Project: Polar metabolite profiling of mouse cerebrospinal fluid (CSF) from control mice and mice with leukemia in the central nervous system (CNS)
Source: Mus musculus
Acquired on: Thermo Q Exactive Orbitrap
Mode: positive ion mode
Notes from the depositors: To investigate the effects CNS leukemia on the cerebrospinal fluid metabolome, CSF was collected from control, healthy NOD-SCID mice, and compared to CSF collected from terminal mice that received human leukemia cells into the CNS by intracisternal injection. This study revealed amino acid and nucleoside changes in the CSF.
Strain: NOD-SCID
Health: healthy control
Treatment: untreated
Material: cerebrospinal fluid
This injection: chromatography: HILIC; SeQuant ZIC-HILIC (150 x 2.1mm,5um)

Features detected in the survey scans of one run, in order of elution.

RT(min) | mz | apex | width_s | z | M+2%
12.02 | 188.115 | 1.8e6 | 13 | 2 | -
12.02 | 164.103 | 1.4e6 | 18 | - | -
12.02 | 383.128 | 5.2e5 | 29 | - | -
12.02 | 355.097 | 2.3e5 | 50 | - | -
12.02 | 191.164 | 2.2e5 | 344 | - | -
12.02 | 96.044 | 1.7e5 | 71 | - | -
12.02 | 424.144 | 1.5e5 | 24 | - | -
12.05 | 375.223 | 1.8e6 | 14 | 1 | -
12.05 | 264.053 | 3.1e5 | 18 | - | -
12.05 | 261.071 | 2.3e5 | 14 | - | -
12.05 | 128.143 | 2.2e5 | 302 | - | -
12.05 | 370.252 | 2.0e5 | 23 | - | -
12.05 | 467.114 | 1.8e5 | 24 | - | -
12.07 | 340.123 | 1.4e6 | 19 | 1 | -
12.07 | 391.086 | 2.1e5 | 14 | - | -
12.07 | 185.128 | 2.1e5 | 26 | - | -
12.07 | 284.060 | 2.0e5 | 95 | - | -
12.07 | 289.055 | 1.9e5 | 13 | - | -
12.07 | 468.134 | 1.9e5 | 23 | - | -
12.07 | 395.081 | 1.7e5 | 21 | - | -
12.07 | 344.060 | 1.7e5 | 32 | - | -
12.07 | 257.153 | 1.6e5 | 39 | - | -
12.07 | 178.050 | 1.5e5 | 94 | - | -
12.10 | 387.054 | 2.7e5 | 18 | - | -
12.10 | 279.070 | 1.9e5 | 13 | - | -
12.10 | 333.056 | 1.9e5 | 13 | - | -
12.10 | 334.112 | 1.8e5 | 21 | - | -
12.10 | 484.129 | 1.6e5 | 38 | - | -
12.13 | 369.249 | 1.0e6 | 26 | - | -
12.13 | 319.065 | 2.4e5 | 40 | - | -
12.13 | 389.070 | 2.4e5 | 26 | - | -
12.13 | 271.044 | 2.3e5 | 13 | - | -
12.13 | 504.097 | 2.1e5 | 24 | - | -
12.13 | 409.097 | 1.8e5 | 21 | - | -
12.13 | 299.039 | 1.8e5 | 21 | - | -
12.13 | 270.061 | 1.7e5 | 29 | - | -
12.13 | 434.128 | 1.6e5 | 16 | - | -
12.15 | 201.039 | 8.5e5 | 14 | - | -
12.15 | 151.625 | 3.4e5 | 32 | - | -
12.15 | 336.055 | 2.3e5 | 27 | - | -
12.15 | 214.098 | 2.0e5 | 83 | - | -
12.15 | 369.081 | 1.9e5 | 11 | - | -
12.15 | 374.071 | 1.9e5 | 51 | - | -
12.15 | 212.084 | 1.8e5 | 45 | - | -
12.15 | 432.076 | 1.8e5 | 23 | - | -
12.15 | 89.079 | 1.7e5 | 304 | - | -
12.15 | 244.023 | 1.6e5 | 10 | - | -
12.15 | 317.048 | 1.6e5 | 19 | - | -
12.15 | 470.113 | 1.4e5 | 19 | - | -
12.15 | 210.061 | 1.4e5 | 11 | - | -
12.15 | 305.049 | 1.4e5 | 13 | - | -
12.18 | 191.139 | 1.5e6 | 18 | - | -
12.18 | 353.997 | 3.3e5 | 11 | - | -
12.18 | 379.134 | 2.8e5 | 14 | - | -
12.18 | 142.938 | 1.7e5 | 13 | - | -
12.18 | 312.970 | 1.6e5 | 6 | - | -
12.18 | 446.091 | 1.5e5 | 68 | - | -
12.21 | 256.030 | 1.2e6 | 14 | 1 | -
12.21 | 382.097 | 4.3e5 | 16 | - | -
12.21 | 136.062 | 2.4e5 | 8 | - | -
12.21 | 299.053 | 2.3e5 | 13 | - | -
12.23 | 297.056 | 1.8e6 | 14 | - | -
12.23 | 212.212 | 7.0e5 | 460 | - | -
12.23 | 404.118 | 2.1e5 | 64 | - | -
12.23 | 240.071 | 1.8e5 | 10 | - | -
12.23 | 440.103 | 1.8e5 | 37 | - | -
12.23 | 145.061 | 1.5e5 | 29 | - | -
12.23 | 192.065 | 1.5e5 | 118 | - | -
12.23 | 112.058 | 1.5e5 | 90 | - | -
12.26 | 384.076 | 1.9e5 | 39 | - | -
12.26 | 171.185 | 1.6e5 | 150 | - | -
12.26 | 218.149 | 1.4e5 | 14 | - | -
12.29 | 295.058 | 3.7e5 | 13 | - | -
12.29 | 474.099 | 2.3e5 | 8 | - | -
12.29 | 496.129 | 1.5e5 | 24 | - | -
12.32 | 116.070 | 7.9e5 | 18 | - | -
12.32 | 368.081 | 4.6e5 | 23 | - | -
12.32 | 357.249 | 4.3e5 | 23 | - | -
12.32 | 144.157 | 2.4e5 | 378 | - | -
12.32 | 499.071 | 2.0e5 | 32 | - | -
12.32 | 627.199 | 1.7e5 | 11 | - | -
12.32 | 450.087 | 1.6e5 | 24 | - | -
12.32 | 463.170 | 1.4e5 | 73 | - | -
12.34 | 133.097 | 6.1e5 | 14 | - | -
12.34 | 350.071 | 4.3e5 | 14 | - | -
12.34 | 189.134 | 3.4e5 | 19 | - | -
12.34 | 115.086 | 2.7e5 | 16 | - | -
12.34 | 462.087 | 1.5e5 | 55 | - | -
12.40 | 363.066 | 2.9e5 | 14 | - | -
12.42 | 364.086 | 2.3e6 | 14 | 1 | -
12.42 | 409.144 | 9.3e5 | 16 | 1 | -
12.42 | 269.061 | 8.1e5 | 14 | - | -
12.42 | 386.069 | 7.4e5 | 14 | - | -
12.42 | 206.066 | 4.5e5 | 16 | - | -
12.42 | 97.991 | 4.1e5 | 27 | - | -
12.42 | 285.039 | 4.0e5 | 13 | - | -
12.45 | 132.077 | 2.1e6 | 6 | - | -
12.45 | 139.018 | 1.1e6 | 34 | - | -
12.45 | 249.107 | 8.3e5 | 6 | - | -
12.45 | 231.097 | 7.6e5 | 6 | - | -
12.45 | 443.060 | 2.9e5 | 11 | - | -
12.45 | 221.110 | 2.2e5 | 8 | - | -
12.45 | 427.083 | 2.0e5 | 14 | - | -
12.48 | 180.044 | 2.5e5 | 21 | - | -
12.48 | 331.076 | 2.2e5 | 14 | - | -
12.50 | 131.081 | 2.1e5 | 47 | - | -
12.53 | 479.197 | 1.4e6 | 13 | 1 | -
12.53 | 451.166 | 3.0e5 | 14 | - | -
12.56 | 434.140 | 1.6e6 | 14 | 1 | -
12.56 | 208.045 | 1.2e6 | 16 | - | -
12.56 | 74.098 | 5.1e5 | 6 | - | -
12.58 | 456.121 | 6.2e5 | 14 | 1 | -
12.64 | 165.087 | 2.1e6 | 6 | - | -
12.64 | 141.138 | 2.0e6 | 286 | - | -
12.64 | 249.107 | 2.0e6 | 6 | - | -
12.64 | 231.097 | 1.8e6 | 6 | - | -
12.64 | 113.071 | 1.7e6 | 45 | - | -
12.64 | 173.092 | 1.6e6 | 6 | - | -
12.64 | 245.113 | 1.4e6 | 6 | - | -
12.64 | 143.081 | 1.2e6 | 13 | - | -
12.64 | 309.128 | 9.8e5 | 10 | - | -
12.64 | 219.097 | 9.3e5 | 6 | - | -
12.64 | 445.977 | 7.3e5 | 8 | - | -
12.64 | 263.123 | 6.0e5 | 10 | - | -
12.64 | 159.076 | 5.9e5 | 11 | - | -
12.64 | 123.084 | 5.9e5 | 11 | - | -
12.64 | 278.086 | 5.3e5 | 6 | - | -
12.64 | 233.113 | 4.7e5 | 6 | - | -
12.64 | 247.092 | 4.4e5 | 8 | - | -
12.64 | 187.107 | 4.4e5 | 6 | - | -
12.64 | 277.102 | 4.1e5 | 8 | - | -
12.64 | 266.113 | 3.7e5 | 56 | - | -
12.64 | 230.113 | 3.6e5 | 56 | - | -
12.64 | 301.066 | 3.2e5 | 15 | - | -
12.64 | 157.097 | 3.1e5 | 8 | - | -
12.64 | 222.097 | 2.9e5 | 21 | - | -
12.64 | 289.139 | 2.9e5 | 31 | - | -
12.64 | 321.128 | 2.8e5 | 42 | - | -
12.64 | 247.165 | 2.7e5 | 11 | - | -
12.64 | 204.106 | 2.6e5 | 32 | - | -
12.64 | 259.092 | 2.5e5 | 10 | - | -
12.64 | 286.139 | 2.4e5 | 10 | - | -
12.64 | 213.123 | 2.3e5 | 32 | - | -
12.64 | 131.053 | 2.2e5 | 11 | - | -
12.64 | 241.081 | 2.1e5 | 13 | - | -
12.64 | 217.082 | 2.1e5 | 16 | - | -
12.64 | 273.107 | 2.0e5 | 16 | - | -
12.64 | 106.086 | 2.0e5 | 26 | - | -
12.64 | 267.096 | 1.9e5 | 16 | - | -
12.64 | 244.128 | 1.9e5 | 47 | - | -
12.64 | 164.091 | 1.9e5 | 21 | - | -
12.64 | 164.082 | 1.7e5 | 26 | - | -
12.64 | 175.107 | 1.6e5 | 8 | - | -
12.64 | 194.092 | 1.6e5 | 118 | - | -
12.64 | 267.118 | 1.5e5 | 31 | - | -
12.64 | 220.081 | 1.5e5 | 58 | - | -
12.64 | 144.102 | 1.5e5 | 16 | - | -
12.64 | 206.083 | 1.5e5 | 85 | - | -
12.64 | 155.118 | 1.5e5 | 142 | - | -
12.64 | 211.107 | 1.4e5 | 68 | - | -
12.66 | 309.044 | 3.0e5 | 13 | - | -
12.66 | 331.026 | 1.5e5 | 13 | - | -
12.69 | 332.060 | 2.8e5 | 18 | - | -
12.69 | 379.043 | 2.6e5 | 13 | - | -
12.69 | 264.053 | 1.6e5 | 11 | - | -
12.77 | 480.097 | 4.7e5 | 16 | - | -
12.77 | 402.087 | 1.6e5 | 13 | - | -
12.77 | 371.060 | 1.6e5 | 53 | - | -
12.80 | 354.066 | 1.4e5 | 55 | - | -
12.85 | 177.087 | 1.6e5 | 42 | - | -
12.85 | 97.076 | 1.4e5 | 292 | - | -
12.88 | 132.077 | 1.8e6 | 6 | - | -
12.88 | 249.108 | 4.8e5 | 6 | - | -
12.88 | 361.037 | 2.4e5 | 15 | - | -
12.88 | 104.107 | 1.7e5 | 13 | - | -
12.91 | 339.055 | 5.7e5 | 15 | - | -
12.91 | 364.123 | 1.5e5 | 24 | - | -
12.93 | 384.113 | 6.0e5 | 13 | - | -
12.96 | 277.055 | 2.0e5 | 13 | - | -
12.96 | 453.086 | 1.5e5 | 18 | - | -
12.96 | 305.133 | 1.4e5 | 13 | - | -
12.99 | 318.081 | 7.0e5 | 11 | 1 | -
12.99 | 330.081 | 5.0e5 | 16 | - | -
12.99 | 118.122 | 2.2e5 | 312 | - | -
12.99 | 340.064 | 1.6e5 | 8 | - | -
12.99 | 456.097 | 1.4e5 | 15 | - | -
13.01 | 260.171 | 2.4e5 | 19 | - | -
13.04 | 186.022 | 2.1e5 | 13 | - | -
13.04 | 204.032 | 2.0e5 | 13 | - | -
13.10 | 132.077 | 1.4e6 | 6 | - | -
13.10 | 249.107 | 6.2e5 | 6 | - | -
13.10 | 194.102 | 3.1e5 | 6 | - | -
13.10 | 177.095 | 1.5e5 | 155 | - | -
13.12 | 408.113 | 2.6e5 | 15 | - | -
13.12 | 262.139 | 1.7e5 | 39 | - | -
13.15 | 363.055 | 2.2e5 | 13 | - | -
13.15 | 85.076 | 2.1e5 | 336 | - | -
13.15 | 142.142 | 1.9e5 | 328 | - | -
13.15 | 258.060 | 1.8e5 | 21 | - | -
13.15 | 237.196 | 1.4e5 | 292 | - | -
13.18 | 270.147 | 6.0e5 | 26 | - | -
13.18 | 124.112 | 2.2e5 | 343 | - | -
13.18 | 90.094 | 1.9e5 | 21 | - | -
13.18 | 487.212 | 1.6e5 | 13 | - | -
13.20 | 84.081 | 1.1e6 | 23 | - | -
13.20 | 189.087 | 1.1e6 | 36 | - | -
13.20 | 144.138 | 8.7e5 | 464 | - | -
13.20 | 358.200 | 2.8e5 | 16 | - | -
13.20 | 173.128 | 2.3e5 | 19 | - | -
13.23 | 129.102 | 8.0e5 | 19 | - | -
13.23 | 148.110 | 2.4e5 | 18 | - | -
13.23 | 112.076 | 1.5e5 | 50 | - | -
13.23 | 147.065 | 1.4e5 | 15 | - | -
13.26 | 137.103 | 2.6e6 | 19 | - | -
13.26 | 154.123 | 2.8e5 | 18 | - | -
13.26 | 136.100 | 2.2e5 | 15 | - | -
13.26 | 147.106 | 2.0e5 | 15 | - | -
13.26 | 147.108 | 1.7e5 | 13 | - | -
13.28 | 309.128 | 5.0e5 | 10 | - | -
13.28 | 191.102 | 2.1e5 | 32 | - | -
13.28 | 309.044 | 1.5e5 | 24 | - | -
13.31 | 132.077 | 1.7e6 | 6 | - | -
13.31 | 249.107 | 6.0e5 | 8 | - | -
13.31 | 263.123 | 3.4e5 | 27 | - | -
13.31 | 275.123 | 1.9e5 | 21 | - | -
13.31 | 191.076 | 1.6e5 | 19 | - | -
13.31 | 520.104 | 1.5e5 | 11 | - | -
13.34 | 163.071 | 1.5e6 | 48 | - | -
13.34 | 114.091 | 9.8e5 | 462 | - | -
13.36 | 144.065 | 1.4e6 | 10 | - | -
13.36 | 98.096 | 6.6e5 | 473 | - | -
13.39 | 96.081 | 6.0e5 | 392 | - | -
13.42 | 413.154 | 4.0e5 | 13 | - | -
13.42 | 366.065 | 3.7e5 | 16 | - | -
13.42 | 187.180 | 2.5e5 | 354 | - | -
13.42 | 212.104 | 2.1e5 | 29 | - | -
13.42 | 361.037 | 1.6e5 | 18 | - | -
13.44 | 339.055 | 2.9e5 | 23 | - | -
13.44 | 185.164 | 2.7e5 | 354 | - | -
13.44 | 392.081 | 1.7e5 | 18 | - | -
13.44 | 190.049 | 1.5e5 | 296 | - | -
13.44 | 241.059 | 1.4e5 | 149 | - | -
13.47 | 245.112 | 1.1e6 | 35 | 1 | -
13.47 | 128.070 | 9.4e5 | 65 | - | -
13.47 | 356.081 | 2.0e5 | 21 | - | -
13.47 | 207.076 | 1.6e5 | 149 | - | -
13.47 | 240.142 | 1.5e5 | 306 | - | -
13.47 | 248.123 | 1.4e5 | 71 | - | -
13.53 | 243.097 | 2.3e5 | 63 | - | -
13.53 | 163.050 | 1.8e5 | 303 | - | -
13.58 | 210.196 | 6.7e5 | 449 | - | -
13.58 | 175.107 | 3.0e5 | 23 | - | -
13.58 | 431.383 | 2.5e5 | 257 | - | -
13.58 | 183.168 | 1.5e5 | 124 | - | -
13.61 | 175.127 | 1.3e6 | 23 | - | -
13.61 | 90.091 | 4.6e5 | 451 | - | -
13.61 | 219.108 | 2.5e5 | 18 | - | -
13.61 | 407.092 | 2.2e5 | 15 | - | -
13.63 | 158.092 | 1.3e6 | 23 | 1 | -
13.63 | 130.097 | 1.1e6 | 24 | - | -
13.63 | 175.125 | 1.0e6 | 21 | - | -
13.63 | 116.070 | 9.8e5 | 21 | - | -
13.63 | 117.138 | 4.9e5 | 284 | - | -
13.63 | 386.206 | 3.0e5 | 15 | - | -
13.63 | 175.134 | 1.6e5 | 19 | - | -
13.66 | 197.101 | 7.3e5 | 18 | - | -
13.66 | 185.118 | 2.6e5 | 15 | - | -
13.66 | 155.106 | 2.1e5 | 271 | - | -
13.66 | 138.105 | 2.0e5 | 13 | - | -
13.66 | 219.082 | 1.5e5 | 19 | - | -
13.69 | 175.111 | 1.1e6 | 21 | - | -
13.69 | 175.129 | 4.6e5 | 19 | - | -
13.69 | 175.059 | 3.1e5 | 11 | - | -
13.69 | 175.182 | 3.1e5 | 18 | - | -
13.69 | 175.131 | 2.6e5 | 21 | - | -
13.69 | 159.168 | 2.0e5 | 189 | - | -
13.69 | 207.109 | 1.6e5 | 18 | - | -
13.69 | 154.097 | 1.6e5 | 131 | - | -
13.71 | 176.116 | 2.1e6 | 21 | 1 | -
13.71 | 184.124 | 1.7e6 | 21 | - | -
13.71 | 70.065 | 5.3e5 | 37 | - | -
13.71 | 167.103 | 2.2e5 | 19 | - | -
13.71 | 122.084 | 1.9e5 | 23 | - | -
13.71 | 187.131 | 1.6e5 | 21 | - | -
13.74 | 175.112 | 9.7e5 | 21 | - | -
13.74 | 184.130 | 5.4e5 | 18 | - | -
13.74 | 175.109 | 4.7e5 | 27 | - | -
13.74 | 175.056 | 3.6e5 | 21 | - | -
13.74 | 175.180 | 3.6e5 | 19 | - | -
13.74 | 157.108 | 2.5e5 | 23 | - | -
13.74 | 114.104 | 1.4e5 | 95 | - | -
13.77 | 185.184 | 3.1e5 | 384 | - | -
13.79 | 199.180 | 2.3e5 | 275 | - | -
13.79 | 185.134 | 1.7e5 | 18 | - | -
13.82 | 83.060 | 2.5e6 | 54 | - | -
13.82 | 158.165 | 1.8e6 | 327 | - | -
13.82 | 100.112 | 1.1e6 | 435 | - | -
13.82 | 135.101 | 9.0e5 | 475 | - | -
13.82 | 186.196 | 8.5e5 | 470 | - | -
13.82 | 116.107 | 8.3e5 | 451 | - | -
13.82 | 145.170 | 5.4e5 | 341 | - | -
13.82 | 156.149 | 4.8e5 | 338 | - | -
13.82 | 75.093 | 1.7e5 | 276 | - | -
13.82 | 212.104 | 1.7e5 | 193 | - | -
13.85 | 87.092 | 2.0e6 | 378 | - | -
13.85 | 182.165 | 1.0e6 | 464 | - | -
13.85 | 126.127 | 2.6e5 | 386 | - | -
13.85 | 260.171 | 2.3e5 | 23 | - | -
13.85 | 86.096 | 1.7e5 | 78 | - | -
13.85 | 273.253 | 1.7e5 | 288 | - | -
13.88 | 865.678 | 1.4e5 | 23 | - | -
13.90 | 132.076 | 1.2e6 | 6 | - | -
13.90 | 114.110 | 8.2e5 | 424 | - | -
13.90 | 161.092 | 2.6e5 | 113 | - | -
13.90 | 212.104 | 1.8e5 | 81 | - | -
13.90 | 305.133 | 1.7e5 | 23 | - | -
13.90 | 138.105 | 1.5e5 | 8 | - | -
13.90 | 141.113 | 1.5e5 | 159 | - | -
13.93 | 144.065 | 1.2e6 | 29 | - | -
13.93 | 865.805 | 1.7e5 | 16 | - | -
13.93 | 140.070 | 1.5e5 | 160 | - | -
13.96 | 865.931 | 2.8e5 | 8 | - | -
13.96 | 923.526 | 2.1e5 | 34 | - | -
13.96 | 923.258 | 1.7e5 | 13 | - | -
13.96 | 923.725 | 1.7e5 | 13 | - | -
13.96 | 212.084 | 1.6e5 | 24 | - | -
14.04 | 923.459 | 2.1e5 | 34 | - | -
14.04 | 187.107 | 1.9e5 | 52 | - | -
14.06 | 189.134 | 5.4e5 | 21 | - | -
14.06 | 436.341 | 5.4e5 | 331 | - | -
14.06 | 923.592 | 2.1e5 | 21 | - | -
14.12 | 228.195 | 4.9e5 | 387 | - | -
14.15 | 171.149 | 3.7e5 | 467 | - | -
14.15 | 169.170 | 1.6e5 | 244 | - | -
14.15 | 279.118 | 1.5e5 | 37 | - | -
14.15 | 253.102 | 1.5e5 | 70 | - | -
14.23 | 317.061 | 1.6e5 | 13 | - | -
14.31 | 428.274 | 5.8e5 | 317 | - | -
14.31 | 116.126 | 4.3e5 | 344 | - | -
14.31 | 362.071 | 1.5e5 | 13 | - | -
14.36 | 205.082 | 6.9e5 | 28 | - | -
14.39 | 132.077 | 5.2e5 | 13 | - | -
14.50 | 74.098 | 4.9e5 | 6 | - | -
14.69 | 119.081 | 6.9e5 | 65 | - | -
14.69 | 221.113 | 1.8e5 | 37 | - | -
14.77 | 212.084 | 1.5e5 | 63 | - | -
14.82 | 284.196 | 1.4e6 | 303 | - | -
14.82 | 194.117 | 6.1e5 | 484 | - | -
14.98 | 358.233 | 1.6e5 | 146 | - | -
15.07 | 166.064 | 1.8e5 | 185 | - | -
15.09 | 83.060 | 2.4e6 | 26 | - | -
15.17 | 285.199 | 2.4e5 | 187 | - | -
15.17 | 290.268 | 1.8e5 | 320 | - | -
15.17 | 286.116 | 1.7e5 | 183 | - | -
15.17 | 437.344 | 1.5e5 | 293 | - | -
15.23 | 159.149 | 2.3e6 | 392 | - | -
15.23 | 157.133 | 1.4e6 | 384 | 1 | -
15.23 | 202.180 | 5.8e5 | 460 | - | -
15.23 | 133.133 | 3.0e5 | 230 | - | -
15.23 | 158.154 | 2.0e5 | 328 | - | -
15.25 | 212.084 | 1.5e5 | 115 | - | -
15.28 | 207.097 | 1.2e6 | 29 | 1 | -
15.28 | 128.082 | 1.4e5 | 75 | - | -
15.31 | 189.087 | 4.2e5 | 32 | - | -
15.36 | 212.105 | 1.5e5 | 132 | - | -
15.39 | 257.932 | 3.0e5 | 24 | - | -
15.39 | 419.314 | 1.4e5 | 271 | - | -
15.44 | 146.092 | 2.7e5 | 49 | - | -
15.47 | 74.094 | 1.7e5 | 23 | - | -
15.50 | 126.055 | 1.1e6 | 11 | - | -
15.58 | 173.117 | 1.4e5 | 266 | - | -
15.61 | 83.060 | 2.1e6 | 29 | - | -
15.61 | 206.113 | 1.9e6 | 29 | 1 | 3
15.61 | 194.084 | 7.2e5 | 328 | - | -
15.61 | 217.191 | 2.9e5 | 227 | - | -
15.61 | 160.152 | 2.1e5 | 314 | - | -
15.71 | 144.982 | 1.0e6 | 70 | - | -
15.74 | 141.138 | 1.6e6 | 24 | - | -
15.74 | 168.138 | 1.5e5 | 298 | - | -
15.80 | 126.066 | 3.1e5 | 54 | - | -
15.82 | 162.087 | 1.0e6 | 44 | - | -
15.82 | 144.077 | 5.0e5 | 42 | - | -
15.82 | 339.263 | 3.9e5 | 195 | - | -
15.82 | 117.066 | 3.6e5 | 41 | - | -
15.85 | 236.123 | 8.6e5 | 32 | - | -
15.85 | 429.278 | 1.6e5 | 187 | - | -
15.88 | 241.154 | 2.7e5 | 240 | - | -
15.88 | 400.243 | 1.5e5 | 89 | - | -
15.88 | 277.198 | 1.4e5 | 193 | - | -
15.93 | 87.092 | 1.9e6 | 44 | - | -
15.96 | 276.195 | 6.7e5 | 311 | - | -
15.99 | 237.108 | 1.7e5 | 39 | - | -
16.01 | 147.076 | 1.0e6 | 42 | - | -
16.01 | 75.055 | 7.5e5 | 54 | - | -
16.01 | 142.122 | 2.7e5 | 290 | - | -
16.09 | 100.112 | 7.6e5 | 70 | - | -
16.09 | 132.077 | 2.4e5 | 6 | - | -
16.12 | 177.087 | 5.4e5 | 37 | - | -
16.20 | 83.060 | 2.2e6 | 70 | - | -
16.36 | 163.071 | 1.1e6 | 34 | - | -
